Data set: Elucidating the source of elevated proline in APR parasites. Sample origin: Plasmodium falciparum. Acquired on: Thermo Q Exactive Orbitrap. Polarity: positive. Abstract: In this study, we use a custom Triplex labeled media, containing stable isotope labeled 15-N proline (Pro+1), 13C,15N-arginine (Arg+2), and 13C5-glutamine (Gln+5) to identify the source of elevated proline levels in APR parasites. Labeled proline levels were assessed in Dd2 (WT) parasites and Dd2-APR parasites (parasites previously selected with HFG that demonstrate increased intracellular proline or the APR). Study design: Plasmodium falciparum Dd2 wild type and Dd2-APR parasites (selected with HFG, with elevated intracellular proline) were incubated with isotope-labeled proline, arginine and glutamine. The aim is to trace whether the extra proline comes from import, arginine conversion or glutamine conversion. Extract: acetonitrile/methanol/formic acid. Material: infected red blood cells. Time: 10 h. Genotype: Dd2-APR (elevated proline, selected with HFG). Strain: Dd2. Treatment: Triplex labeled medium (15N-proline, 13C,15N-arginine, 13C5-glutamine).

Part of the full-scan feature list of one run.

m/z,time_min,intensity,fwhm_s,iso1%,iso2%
285.206,1.73,3.0e5,7,-,-
159.081,1.73,2.7e5,3,-,-
672.628,1.73,2.6e5,4,-,-
251.201,1.73,2.5e5,8,-,-
239.165,1.73,2.5e5,6,-,-
237.149,1.73,2.2e5,5,-,-
225.149,1.73,2.2e5,5,-,-
657.256,1.73,2.1e5,6,45,-
614.551,1.73,1.6e5,4,-,-
87.044,1.73,1.6e5,4,-,-
655.241,1.73,1.5e5,4,-,-
668.596,1.74,1.1e6,3,50,-
454.173,1.74,5.0e5,7,26,-
339.251,1.74,4.5e5,3,-,-
249.185,1.74,2.6e5,6,-,-
269.211,1.74,2.4e5,6,-,-
251.165,1.74,2.2e5,6,-,-
281.212,1.74,1.9e5,8,-,-
654.618,1.74,1.8e5,3,-,-
174.149,1.74,1.8e5,2,-,-
656.281,1.74,1.7e5,6,-,-
169.123,1.74,1.7e5,9,-,-
167.143,1.74,1.5e5,8,-,-
144.982,1.74,9.3e5,6,-,-
178.087,1.74,5.1e5,3,-,-
600.573,1.74,4.0e5,2,42,-
627.246,1.74,4.0e5,12,49,-
262.253,1.74,3.8e5,5,-,-
594.583,1.74,3.4e5,3,33,-
642.580,1.74,3.2e5,3,45,-
165.128,1.74,2.8e5,9,-,-
269.175,1.74,2.3e5,6,-,-
221.154,1.74,2.2e5,6,-,-
528.191,1.74,1.9e5,2,-,-
496.245,1.74,1.7e5,2,-,-
477.181,1.75,1.0e6,3,18,-
618.583,1.75,4.1e5,3,45,-
146.981,1.75,4.0e5,11,-,-
494.208,1.75,3.7e5,3,-,-
576.573,1.75,3.2e5,2,47,-
592.568,1.75,2.9e5,2,49,-
274.084,1.75,2.7e5,3,-,-
207.138,1.75,2.0e5,6,-,-
115.076,1.75,2.0e5,5,-,-
297.124,1.75,1.8e5,4,-,-
71.250,1.75,1.6e5,2,-,-
171.102,1.75,1.5e5,8,-,-
574.557,1.75,3.7e5,2,40,-
255.159,1.75,2.4e5,8,-,-
213.149,1.75,2.3e5,5,-,-
309.206,1.75,2.0e5,9,-,-
283.154,1.75,1.6e5,3,-,-
530.191,1.76,2.9e5,2,-,-
510.225,1.76,2.4e5,3,-,-
141.091,1.76,2.1e5,8,-,-
325.119,1.76,2.1e5,3,-,-
281.175,1.76,1.9e5,5,-,-
233.154,1.76,1.5e5,4,-,-
633.233,1.76,9.8e5,3,44,-
546.525,1.76,9.6e5,2,44,-
564.536,1.76,8.0e5,2,38,-
663.243,1.76,7.8e5,5,44,-
123.081,1.76,6.4e5,8,-,-
588.534,1.76,3.5e5,2,-,-
181.123,1.76,3.2e5,4,-,-
586.518,1.76,2.5e5,2,-,-
193.123,1.76,2.5e5,5,-,-
373.140,1.76,2.3e5,2,-,-
235.170,1.76,2.1e5,8,-,-
264.269,1.76,1.0e6,5,17,-
568.568,1.76,9.1e5,2,36,-
500.180,1.76,4.9e5,2,-,-
655.277,1.76,3.8e5,5,-,-
375.156,1.76,3.3e5,3,-,-
534.526,1.76,2.8e5,2,-,-
552.536,1.76,2.3e5,2,-,-
315.134,1.76,2.2e5,6,-,-
274.165,1.76,2.2e5,3,-,-
265.180,1.76,1.7e5,6,-,-
368.389,1.76,1.5e5,1,-,-
558.486,1.77,4.5e5,2,-,-
239.128,1.77,3.9e5,4,-,-
525.508,1.77,1.9e5,3,-,-
540.536,1.78,6.9e5,3,-,-
91.054,1.78,3.3e5,2,-,-
184.986,1.78,3.0e5,10,-,-
139.988,1.78,2.9e5,11,-,-
556.443,1.78,2.1e5,2,-,-
236.238,1.78,1.8e5,3,-,-
506.494,1.78,8.9e5,3,40,-
541.540,1.78,4.1e5,2,-,-
419.346,1.78,3.9e5,3,-,-
105.034,1.78,1.9e5,3,-,-
357.145,1.78,1.8e5,2,-,-
504.478,1.78,1.6e5,3,-,-
453.168,1.79,1.1e6,3,-,-
129.055,1.79,7.1e5,3,-,-
524.505,1.79,4.9e5,3,-,-
366.374,1.79,4.2e5,4,35,-
416.436,1.79,3.8e5,2,-,-
459.250,1.79,3.5e5,2,43,-
263.128,1.79,3.5e5,3,-,-
488.302,1.79,3.5e5,3,-,-
111.044,1.79,3.1e5,2,-,-
203.107,1.79,2.2e5,3,-,-
108.058,1.79,2.1e5,3,-,-
446.254,1.79,1.6e5,2,-,-
147.065,1.79,1.1e6,3,-,-
279.123,1.79,4.5e5,4,-,-
117.070,1.79,4.2e5,3,-,-
104.052,1.79,3.5e5,3,-,-
416.304,1.79,3.1e5,2,-,-
458.255,1.79,2.7e5,3,-,-
132.081,1.79,2.1e5,3,-,-
489.305,1.79,1.9e5,2,-,-
170.097,1.79,1.7e5,6,-,-
247.133,1.79,1.7e5,2,-,-
510.489,1.80,6.8e5,3,38,-
277.107,1.80,4.2e5,3,-,-
127.039,1.80,3.2e5,3,-,-
522.225,1.80,2.6e5,1,-,-
104.062,1.80,2.5e5,2,-,-
173.096,1.80,1.9e5,2,-,-
115.054,1.80,1.6e5,4,-,-
103.054,1.80,2.5e5,3,-,-
340.358,1.81,1.2e6,3,23,-
298.311,1.81,3.1e5,3,-,-
416.311,1.81,1.6e5,2,-,-
416.442,1.81,2.1e5,2,-,-
275.259,1.81,1.9e5,4,-,-
675.677,1.81,8.4e5,2,44,-
409.176,1.81,7.2e5,2,24,-
321.316,1.81,6.3e5,3,-,-
208.170,1.81,5.3e5,3,-,-
331.131,1.81,4.6e5,3,-,-
227.165,1.81,3.6e5,3,-,-
299.140,1.81,3.3e5,4,-,-
175.016,1.81,2.3e5,2,-,-
84.584,1.81,2.1e5,3,-,-
185.118,1.81,1.9e5,8,-,-
254.212,1.81,1.8e5,3,-,-
272.222,1.81,1.6e5,2,-,-
724.528,1.81,1.6e5,1,-,-
163.148,1.82,4.7e5,3,-,-
290.160,1.82,3.0e5,3,-,-
373.296,1.82,3.5e5,2,-,-
191.143,1.83,5.1e5,3,-,-
265.253,1.83,4.7e5,2,-,-
173.133,1.83,4.0e5,3,-,-
542.251,1.83,3.2e5,2,-,-
181.159,1.83,2.9e5,3,-,-
297.243,1.83,2.0e5,3,-,-
209.154,1.83,1.1e6,4,11,-
281.248,1.83,4.1e5,3,-,-
179.180,1.83,3.6e5,3,-,-
165.164,1.83,2.9e5,3,-,-
260.150,1.83,2.7e5,3,-,-
114.092,1.83,2.2e5,20,-,-
591.584,1.83,1.8e5,3,-,-
310.311,1.84,7.2e5,4,18,-
415.435,1.84,4.0e5,2,-,-
284.295,1.85,5.5e5,4,-,-
350.327,1.85,2.4e5,3,-,-
270.280,1.85,2.3e5,2,-,-
347.316,1.85,2.0e5,3,-,-
595.256,1.85,2.7e5,4,-,-
429.192,1.85,2.4e5,2,-,-
563.552,1.85,2.4e5,3,-,-
157.086,1.85,2.0e5,7,-,-
191.165,1.85,1.8e5,2,-,-
333.300,1.86,5.1e5,3,-,-
212.201,1.86,4.3e5,5,-,-
369.080,1.86,1.7e5,2,-,-
149.060,1.86,6.3e5,2,-,-
587.549,1.86,6.2e5,2,42,-
376.319,1.86,1.9e5,2,-,-
249.206,1.86,1.8e5,2,-,-
228.232,1.87,7.3e5,3,-,-
559.518,1.87,6.1e5,2,40,-
319.285,1.87,5.9e5,2,-,-
579.583,1.87,4.4e5,3,-,-
122.097,1.87,4.3e5,2,-,-
151.097,1.87,3.0e5,7,-,-
374.304,1.87,2.3e5,2,-,-
336.312,1.87,2.2e5,2,-,-
233.079,1.87,2.1e5,1,-,-
395.365,1.87,2.0e5,2,-,-
287.139,1.87,1.9e5,5,-,-
477.154,1.87,1.7e5,2,-,-
336.099,1.87,1.5e5,2,-,-
312.326,1.87,1.1e6,2,22,-
256.264,1.87,4.3e5,4,-,-
414.322,1.87,2.1e5,2,-,-
281.296,1.88,2.9e5,3,-,-
400.306,1.88,2.6e5,2,-,-
408.369,1.88,2.3e5,2,-,-
335.295,1.88,2.0e5,4,-,-
172.116,1.88,1.9e5,2,-,-
631.277,1.88,9.8e5,2,33,-
368.317,1.88,8.7e5,3,22,-
